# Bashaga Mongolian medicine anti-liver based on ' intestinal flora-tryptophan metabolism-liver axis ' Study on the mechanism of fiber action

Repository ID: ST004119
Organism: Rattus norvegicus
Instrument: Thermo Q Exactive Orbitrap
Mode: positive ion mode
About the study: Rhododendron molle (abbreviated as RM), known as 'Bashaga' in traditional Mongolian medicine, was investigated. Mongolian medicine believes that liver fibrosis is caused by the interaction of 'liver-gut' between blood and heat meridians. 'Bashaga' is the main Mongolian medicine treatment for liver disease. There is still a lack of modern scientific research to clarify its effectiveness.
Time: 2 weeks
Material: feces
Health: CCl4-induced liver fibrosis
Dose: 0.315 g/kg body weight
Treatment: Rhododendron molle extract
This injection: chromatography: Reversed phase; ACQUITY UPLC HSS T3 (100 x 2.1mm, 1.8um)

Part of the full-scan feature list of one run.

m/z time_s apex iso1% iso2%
219.1339 147 8.8e5 - -
144.1019 147 8.5e5 - -
204.1231 147 8.3e5 - -
169.9899 147 8.1e5 - -
266.1596 147 6.5e5 - -
218.1386 147 6.5e5 - -
186.1125 147 6.2e5 - -
201.1233 147 6.1e5 - -
112.0509 147 6.1e5 - -
258.1084 147 5.5e5 - -
204.0438 147 5.4e5 - -
173.0921 147 5.3e5 - -
159.1129 147 4.9e5 - -
437.2128 147 4.8e5 - -
361.1715 147 4.7e5 - -
210.0761 147 4.6e5 - -
234.1335 147 4.4e5 - -
308.1271 147 4.3e5 - -
288.1440 147 4.2e5 - -
262.1284 147 4.2e5 - -
216.1231 147 3.9e5 - -
157.0972 147 3.7e5 - -
320.1449 147 3.7e5 - -
246.1445 147 3.7e5 - -
280.1388 147 3.6e5 - -
289.1393 147 3.5e5 - -
199.1189 147 3.0e5 - -
233.1130 147 3.0e5 - -
236.1491 147 2.9e5 - -
248.1490 147 2.9e5 - -
314.0687 147 2.8e5 - -
182.0812 147 2.8e5 - -
345.0015 147 2.7e5 - -
259.1288 147 2.7e5 - -
203.1138 147 2.7e5 - -
254.1246 147 2.6e5 - -
180.0768 147 2.4e5 - -
168.0656 147 2.3e5 - -
244.0927 147 2.2e5 - -
301.1504 147 2.2e5 - -
126.0915 147 2.1e5 - -
113.0601 147 1.9e5 - -
247.1289 147 1.9e5 - -
119.0356 147 1.8e5 - -
204.0768 147 1.8e5 - -
264.1440 149 2.4e6 12 -
146.1176 149 2.2e6 6 -
189.1234 149 1.6e6 - -
174.1125 149 1.5e6 - -
154.0863 149 7.8e5 - -
146.1539 149 7.1e5 - -
146.0924 149 6.3e5 - -
154.0499 149 6.2e5 - -
128.0707 149 5.4e5 - -
241.1293 149 5.4e5 - -
353.2070 149 5.3e5 - -
152.0706 149 5.2e5 - -
230.1135 149 5.1e5 - -
241.9745 149 5.1e5 - -
156.1020 149 4.8e5 - -
222.0873 149 4.5e5 - -
158.1177 149 4.4e5 - -
115.0505 149 4.3e5 - -
315.1548 149 4.2e5 - -
307.1498 149 3.6e5 - -
209.0556 149 3.5e5 - -
203.1025 149 3.4e5 - -
147.1492 149 3.2e5 - -
221.9623 149 2.6e5 - -
306.1544 149 2.4e5 - -
292.1390 149 2.3e5 - -
296.0989 149 2.2e5 - -
232.1180 149 2.2e5 - -
224.1141 149 2.2e5 - -
256.1290 149 1.9e5 - -
305.1705 149 1.8e5 - -
128.0820 149 1.8e5 - -
184.9644 152 2.0e6 - -
225.9909 152 2.0e6 - -
230.9699 152 1.6e6 - -
154.0611 152 1.5e6 - -
202.9749 152 1.3e6 - -
283.1400 152 1.1e6 - -
207.9805 152 6.6e5 - -
263.1600 152 4.1e5 - -
229.9621 152 4.0e5 - -
312.8836 152 2.7e5 - -
330.8943 152 2.5e5 - -
336.1652 152 2.5e5 - -
139.9821 152 1.9e5 - -
141.9528 154 7.0e5 - -
109.0764 154 4.4e5 - -
249.9829 154 3.1e5 - -
125.0711 154 2.2e5 - -
148.9771 155 2.2e6 - -
104.0533 155 2.0e6 - -
287.8886 155 1.8e6 - -
276.8965 155 1.8e6 - -
184.9856 155 1.5e6 - -
246.8621 155 1.5e6 - -
140.9513 155 1.4e6 - -
259.8941 155 1.3e6 - -
244.9854 155 1.1e6 - -
277.1392 155 8.7e5 - -
186.9809 155 5.6e5 - -
176.9719 155 5.2e5 - -
186.9563 155 5.0e5 - -
141.9633 155 4.7e5 - -
145.0607 155 4.5e5 - -
171.9691 155 4.5e5 - -
142.9558 155 4.3e5 - -
199.9753 155 4.1e5 - -
127.0504 155 3.4e5 - -
142.9911 155 3.2e5 - -
304.8915 155 2.9e5 - -
113.9598 155 2.8e5 - -
203.9590 155 2.8e5 - -
129.9791 155 2.8e5 - -
275.8887 155 2.8e5 - -
141.9662 155 2.7e5 - -
112.9562 155 2.5e5 - -
141.9831 155 2.4e5 - -
140.9666 155 2.3e5 - -
102.0554 155 2.3e5 - -
163.9402 155 2.3e5 - -
299.0999 155 2.2e5 - -
337.1589 155 2.1e5 - -
202.9511 155 2.1e5 - -
207.9650 155 2.1e5 - -
113.9681 155 2.0e5 - -
159.9760 155 1.8e5 - -
121.0399 158 1.3e6 - -
161.9697 162 1.1e6 - -
118.1230 162 4.1e5 - -
245.1860 164 2.4e6 - -
248.1242 164 2.1e6 - -
145.1336 164 2.0e6 - -
169.0357 164 1.7e6 - -
259.9852 164 1.5e6 - -
216.1708 164 1.2e6 - -
303.1187 164 1.1e6 - -
112.0509 164 1.0e6 - -
150.0776 164 1.0e6 - -
320.1450 164 8.9e5 - -
128.1072 164 8.6e5 - -
157.1336 164 7.4e5 - -
280.1752 164 7.3e5 - -
224.1394 164 6.0e5 - -
231.0975 164 5.1e5 - -
375.1400 164 4.0e5 - -
188.0918 166 2.6e6 - -
223.1078 166 2.6e6 - -
220.1004 166 2.6e6 - -
138.0550 166 2.5e6 - -
250.1551 166 2.5e6 - -
130.0501 166 2.4e6 - -
187.1078 166 2.4e6 - -
140.1071 166 2.4e6 - -
227.1390 166 2.2e6 - -
245.1501 166 2.2e6 - -
200.1031 166 2.1e6 - -
144.1020 166 2.1e6 - -
231.1340 166 2.0e6 - -
272.1241 166 1.8e6 - -
260.1970 166 1.8e6 - -
152.0707 166 1.8e6 - -
212.0918 166 1.8e6 - -
146.1176 166 1.7e6 - -
158.1177 166 1.6e6 - -
186.1126 166 1.6e6 - -
202.1438 166 1.6e6 - -
154.0248 166 1.6e6 - -
251.1390 166 1.6e6 - -
257.1495 166 1.6e6 - -
248.1493 166 1.6e6 - -
304.1503 166 1.6e6 - -
217.1182 166 1.5e6 - -
273.1445 166 1.5e6 - -
188.1282 166 1.5e6 - -
274.1033 166 1.5e6 - -
259.1289 166 1.5e6 - -
301.1505 166 1.5e6 - -
213.1234 166 1.4e6 - -
291.1551 166 1.4e6 - -
283.1290 166 1.4e6 - -
275.1600 166 1.4e6 - -
174.1127 166 1.4e6 - -
243.1340 166 1.4e6 - -
289.1506 166 1.4e6 - -
174.0763 166 1.4e6 - -
227.1027 166 1.4e6 - -
297.1446 166 1.4e6 - -
171.1129 166 1.3e6 - -
215.1027 166 1.3e6 - -
362.1921 166 1.3e6 - -
289.1394 166 1.3e6 - -
190.1075 166 1.3e6 - -
226.1186 166 1.3e6 - -
244.1292 166 1.3e6 - -
259.1653 166 1.3e6 - -
